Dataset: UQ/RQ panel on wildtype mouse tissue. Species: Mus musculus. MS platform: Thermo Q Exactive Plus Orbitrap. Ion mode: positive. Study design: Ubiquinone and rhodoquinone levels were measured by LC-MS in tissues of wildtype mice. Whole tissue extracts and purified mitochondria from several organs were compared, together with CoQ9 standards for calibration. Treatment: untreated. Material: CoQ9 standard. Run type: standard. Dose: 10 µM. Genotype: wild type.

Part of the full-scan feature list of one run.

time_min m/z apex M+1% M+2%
1.78 905.6 2.0e4 - -
1.79 642.5 1.0e4 - -
1.81 603.5 9.3e3 - -
1.81 815.7 1.7e4 - -
1.81 681.5 1.2e4 40 -
1.81 601.5 7.1e3 - -
1.81 648.5 1.6e4 - -
1.81 741.5 1.5e4 55 -
1.81 642.5 7.2e3 - -
1.82 629.6 2.0e4 - -
1.82 815.7 1.6e4 - -
1.82 605.5 7.1e3 61 -
1.85 603.5 8.5e3 - -
1.85 679.5 8.5e3 - -
1.85 642.5 8.3e3 - -
1.85 614.5 7.6e3 - -
1.85 657.5 1.2e4 - -
1.85 636.0 7.3e3 - -
1.86 730.5 8.8e3 34 -
1.86 781.6 7.5e3 - -
1.86 658.0 7.0e3 - -
1.86 635.5 1.6e4 32 -
1.86 613.5 1.5e4 - -
1.86 944.5 9.9e3 60 -
1.86 782.1 7.7e3 - -
1.86 606.5 7.0e3 - -
1.86 709.0 9.8e3 - -
1.86 614.0 8.8e3 50 -
1.86 759.6 8.9e3 - -
1.86 687.0 8.0e3 - -
1.86 716.0 7.1e3 - -
1.87 686.5 1.2e4 - -
1.87 737.5 9.7e3 - -
1.87 665.0 8.7e3 - -
1.87 642.5 8.0e3 - -
1.87 715.5 9.3e3 - -
1.87 925.5 8.4e3 - -
1.88 620.4 1.4e4 - -
1.91 603.5 7.7e3 55 -
1.94 620.4 1.3e4 - -
1.96 665.5 9.1e3 - -
1.97 810.6 1.2e4 52 -
1.97 603.5 8.5e3 - -
1.97 634.5 1.2e4 - -
2.02 758.6 1.5e4 - -
2.02 909.5 9.6e3 - -
2.03 760.6 2.5e4 - -
2.03 814.6 9.7e3 - -
2.06 909.5 9.6e3 - -
2.07 836.5 1.1e4 - -
2.07 603.5 7.9e3 41 -
2.08 787.6 1.1e4 - -
2.08 680.5 1.8e4 - -
2.08 741.5 1.7e4 - -
2.09 834.2 7.1e3 - -
2.09 603.5 7.8e3 - -
2.10 684.2 1.6e4 - -
2.12 742.5 8.8e3 - -
2.12 836.5 1.2e4 - -
2.13 814.6 7.7e3 - -
2.17 603.5 8.1e3 50 -
2.19 814.6 7.3e3 - -
2.19 760.6 2.3e4 - -
2.20 641.4 1.2e4 - -
2.20 685.4 8.8e3 53 -
2.20 625.4 8.0e3 - -
2.20 729.4 7.6e3 - -
2.20 787.6 9.7e3 - -
2.23 685.2 1.2e4 - -
2.24 701.4 1.2e4 - -
2.25 760.6 2.3e4 - -
2.28 814.6 8.5e3 - -
2.31 603.5 7.5e3 - -
2.33 909.5 9.7e3 - -
2.33 603.5 9.2e3 - -
2.36 603.5 9.5e3 - -
2.40 909.5 8.6e3 - -
2.41 836.5 1.1e4 - -
2.44 836.5 1.1e4 - -
2.45 603.5 9.2e3 40 -
2.45 758.6 1.4e4 - -
2.46 909.5 8.5e3 - -
2.46 603.5 8.3e3 50 -
2.48 909.5 1.0e4 - -
2.49 812.5 1.7e4 - -
2.50 815.7 2.0e4 - -
2.50 680.5 1.5e4 - -
2.50 603.5 9.7e3 - -
2.50 647.5 2.9e4 - -
2.50 688.5 7.1e3 - -
2.54 686.2 1.1e4 - -
2.54 681.5 9.7e3 - -
2.56 909.5 8.8e3 72 -
2.58 610.2 9.5e3 - -
2.58 814.6 7.2e3 - -
2.59 709.5 1.1e4 - -
2.59 603.5 8.6e3 - -
2.59 909.5 8.5e3 - -
2.59 741.5 1.1e4 52 -
2.60 641.4 9.3e3 - -
2.60 909.5 8.0e3 - -
2.61 625.4 1.1e4 - -
2.61 620.4 1.5e4 - -
2.62 600.5 8.5e3 - -
2.63 909.5 8.5e3 - -
2.63 603.5 8.5e3 - -
2.64 760.2 1.0e4 - -
2.64 708.5 2.2e4 - -
2.65 680.5 2.2e4 38 -
2.66 814.6 8.0e3 - -
2.66 789.6 9.3e3 - -
2.66 693.5 7.1e3 - -
2.67 603.5 9.2e3 47 -
2.67 680.5 1.1e4 - -
2.68 836.5 1.2e4 - -
2.68 909.5 1.0e4 - -
2.69 761.6 1.2e4 - -
2.69 909.5 1.1e4 - -
2.70 814.6 9.2e3 - -
2.71 630.6 7.2e3 - -
2.72 789.6 1.1e4 - -
2.72 761.6 1.1e4 - -
2.76 758.6 1.3e4 - -
2.76 909.5 9.3e3 - -
2.76 603.5 9.2e3 - -
2.79 603.5 8.6e3 - -
2.81 758.2 1.6e4 - -
2.81 909.5 1.1e4 - -
2.82 603.5 8.4e3 - -
2.82 641.4 8.3e3 66 -
2.84 603.5 9.2e3 - -
2.84 759.6 8.0e3 - -
2.84 741.5 1.0e4 47 -
2.84 648.5 1.8e4 - -
2.85 909.5 1.2e4 52 -
2.85 787.6 1.0e4 - -
2.85 603.5 9.7e3 58 -
2.86 761.6 1.2e4 - -
2.88 909.5 9.9e3 - -
2.89 833.2 8.2e3 - -
2.89 708.5 2.2e4 - -
2.89 603.5 9.5e3 46 -
2.90 620.4 1.3e4 - -
2.90 644.5 8.3e3 - -
2.92 909.5 1.1e4 - -
2.94 814.6 8.6e3 - -
2.95 620.4 1.3e4 - -
2.99 628.5 2.1e4 - -
3.03 615.4 1.4e4 - -
3.04 909.5 9.4e3 - -
3.06 647.5 2.9e4 - -
3.07 605.5 7.3e3 - -
3.21 603.5 1.0e4 45 -
3.25 909.5 8.7e3 - -
3.40 601.5 7.4e3 - -
3.43 909.5 9.0e3 - -
3.44 761.6 1.1e4 - -
3.49 620.4 1.2e4 - -
3.82 836.5 1.1e4 - -
3.83 603.5 9.2e3 - -
3.89 603.5 1.2e4 - -
3.89 889.6 9.6e3 - -
3.90 680.5 2.2e4 - -
3.90 741.5 1.3e4 68 -
3.91 904.6 3.0e4 - -
3.91 766.5 1.6e4 - -
3.91 644.5 1.3e4 47 -
3.91 610.6 8.7e3 - -
3.91 813.7 8.0e3 - -
3.92 647.5 2.8e4 - -
3.92 749.5 1.1e4 - -
3.92 671.5 8.8e3 - -
3.93 680.5 2.5e4 - -
3.93 887.6 2.4e4 - -
3.93 782.6 1.6e4 - -
3.93 762.6 1.3e4 - -
3.93 834.6 9.1e3 - -
3.94 787.6 1.9e4 - -
3.95 620.4 3.0e4 - -
3.95 815.7 2.7e4 - -
3.95 678.5 2.3e4 - -
3.95 686.5 1.3e4 - -
3.95 605.5 1.1e4 - -
3.96 905.6 1.7e4 - -
3.96 600.5 1.4e4 - -
3.96 612.5 8.2e3 - -
3.97 836.5 1.8e4 - -
3.97 716.5 1.6e4 - -
3.97 846.6 8.7e3 - -
3.98 628.5 2.9e4 - -
3.98 614.5 1.7e4 - -
3.98 774.6 8.7e3 - -
3.99 644.5 2.6e4 - -
3.99 610.6 2.6e4 - -
3.99 814.7 2.0e4 - -
3.99 789.6 1.9e4 - -
3.99 658.5 1.5e4 42 -
4.00 744.6 1.1e4 - -
4.00 796.5 1.0e4 - -
4.00 817.7 9.7e3 - -
